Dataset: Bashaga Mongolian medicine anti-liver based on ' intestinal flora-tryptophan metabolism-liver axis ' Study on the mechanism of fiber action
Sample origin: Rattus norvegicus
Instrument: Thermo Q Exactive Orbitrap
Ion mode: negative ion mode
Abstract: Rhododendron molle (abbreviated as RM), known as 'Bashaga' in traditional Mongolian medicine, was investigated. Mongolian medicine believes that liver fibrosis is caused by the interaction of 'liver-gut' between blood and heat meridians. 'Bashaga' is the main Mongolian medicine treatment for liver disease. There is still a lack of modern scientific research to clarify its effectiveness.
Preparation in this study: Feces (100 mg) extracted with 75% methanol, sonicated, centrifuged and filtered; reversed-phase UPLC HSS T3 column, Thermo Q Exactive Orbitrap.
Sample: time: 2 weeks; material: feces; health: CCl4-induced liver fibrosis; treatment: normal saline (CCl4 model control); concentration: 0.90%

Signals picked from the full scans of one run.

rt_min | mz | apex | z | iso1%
2.12 | 201.1239 | 4.1e4 | - | -
2.12 | 190.9489 | 3.4e4 | - | -
2.12 | 181.0169 | 3.2e4 | - | -
2.12 | 240.9082 | 3.1e4 | - | -
2.12 | 296.0888 | 3.1e4 | - | -
2.12 | 209.9349 | 2.4e4 | - | -
2.14 | 174.0400 | 3.5e5 | - | -
2.14 | 275.1251 | 3.3e5 | 1 | 13
2.14 | 148.0428 | 1.4e5 | - | -
2.14 | 143.0452 | 1.3e5 | - | -
2.14 | 213.8887 | 1.2e5 | - | -
2.14 | 293.9743 | 7.7e4 | - | -
2.14 | 273.9662 | 6.7e4 | - | -
2.14 | 223.9369 | 5.1e4 | - | -
2.14 | 236.0674 | 4.2e4 | - | -
2.14 | 123.9453 | 3.5e4 | - | -
2.14 | 106.9424 | 3.4e4 | - | -
2.14 | 130.0498 | 3.1e4 | - | -
2.14 | 250.9371 | 3.0e4 | - | -
2.14 | 270.9356 | 2.9e4 | - | -
2.14 | 292.0217 | 2.8e4 | - | -
2.14 | 134.8956 | 2.6e4 | - | -
2.14 | 256.0034 | 2.5e4 | - | -
2.18 | 272.0890 | 3.2e5 | 1 | 10
2.18 | 221.9496 | 2.3e5 | - | -
2.18 | 137.0346 | 1.9e5 | - | -
2.18 | 240.9238 | 1.1e5 | - | -
2.18 | 511.1780 | 8.4e4 | - | -
2.18 | 267.9551 | 8.2e4 | - | -
2.18 | 284.9577 | 7.4e4 | - | -
2.18 | 199.8504 | 6.4e4 | - | -
2.18 | 149.9121 | 5.3e4 | - | -
2.18 | 312.9528 | 5.1e4 | - | -
2.18 | 213.8827 | 3.5e4 | - | -
2.18 | 295.9391 | 3.3e4 | - | -
2.18 | 187.9043 | 2.8e4 | - | -
2.18 | 179.9103 | 2.2e4 | - | -
2.22 | 282.8664 | 1.3e5 | - | -
2.22 | 284.8635 | 1.2e5 | - | -
2.22 | 303.9363 | 6.0e4 | - | -
2.22 | 309.8856 | 5.2e4 | - | -
2.22 | 160.8918 | 4.8e4 | - | -
2.22 | 292.8955 | 4.6e4 | - | -
2.22 | 116.9230 | 4.2e4 | - | -
2.22 | 228.8207 | 3.1e4 | - | -
2.22 | 263.8767 | 2.5e4 | - | -
2.22 | 188.8941 | 2.3e4 | - | -
2.22 | 206.8239 | 2.3e4 | - | -
2.22 | 125.8978 | 2.1e4 | - | -
2.22 | 101.9325 | 1.9e4 | - | -
2.22 | 185.8921 | 1.7e4 | - | -
2.25 | 226.8236 | 2.8e5 | - | -
2.25 | 209.9485 | 1.8e5 | - | -
2.25 | 224.9210 | 1.6e5 | - | -
2.25 | 224.9085 | 9.4e4 | - | -
2.25 | 159.8591 | 7.4e4 | - | -
2.25 | 309.8564 | 7.1e4 | - | -
2.25 | 180.8303 | 6.2e4 | - | -
2.25 | 163.9405 | 5.8e4 | - | -
2.25 | 163.9128 | 5.0e4 | - | -
2.25 | 119.9063 | 4.5e4 | - | -
2.25 | 207.8317 | 3.9e4 | - | -
2.25 | 280.8687 | 3.7e4 | - | -
2.25 | 241.7931 | 3.6e4 | - | -
2.25 | 196.9258 | 3.3e4 | - | -
2.25 | 295.8313 | 3.2e4 | - | -
2.25 | 174.8631 | 3.0e4 | - | -
2.25 | 262.8512 | 2.8e4 | - | -
2.25 | 197.9058 | 2.8e4 | - | -
2.25 | 129.9746 | 2.8e4 | - | -
2.25 | 188.9324 | 2.6e4 | - | -
2.25 | 161.8931 | 2.5e4 | - | -
2.25 | 159.8777 | 2.5e4 | - | -
2.25 | 162.9326 | 2.2e4 | - | -
2.25 | 159.9182 | 2.2e4 | - | -
2.25 | 308.8738 | 1.9e4 | - | -
2.29 | 252.9162 | 2.6e5 | - | -
2.29 | 195.9054 | 2.2e5 | - | -
2.29 | 261.8510 | 2.1e5 | - | -
2.29 | 147.0289 | 1.9e5 | - | -
2.29 | 307.8560 | 1.9e5 | - | -
2.29 | 118.9257 | 1.7e5 | - | -
2.29 | 352.8537 | 1.4e5 | - | -
2.29 | 146.9224 | 1.2e5 | - | -
2.29 | 179.9355 | 1.1e5 | - | -
2.29 | 163.8965 | 9.0e4 | - | -
2.29 | 218.8760 | 8.4e4 | - | -
2.29 | 225.8970 | 8.0e4 | - | -
2.29 | 205.8524 | 7.8e4 | - | -
2.29 | 278.8532 | 7.7e4 | - | -
2.29 | 146.9603 | 7.2e4 | - | -
2.29 | 278.8412 | 6.9e4 | - | -
2.29 | 162.8925 | 6.2e4 | - | -
2.29 | 233.8795 | 5.1e4 | - | -
2.29 | 217.8605 | 4.9e4 | - | -
2.29 | 142.8748 | 4.4e4 | - | -
2.29 | 249.8919 | 4.2e4 | - | -
2.29 | 189.8504 | 4.1e4 | - | -
2.29 | 297.8272 | 3.6e4 | - | -
2.29 | 290.8538 | 3.4e4 | - | -
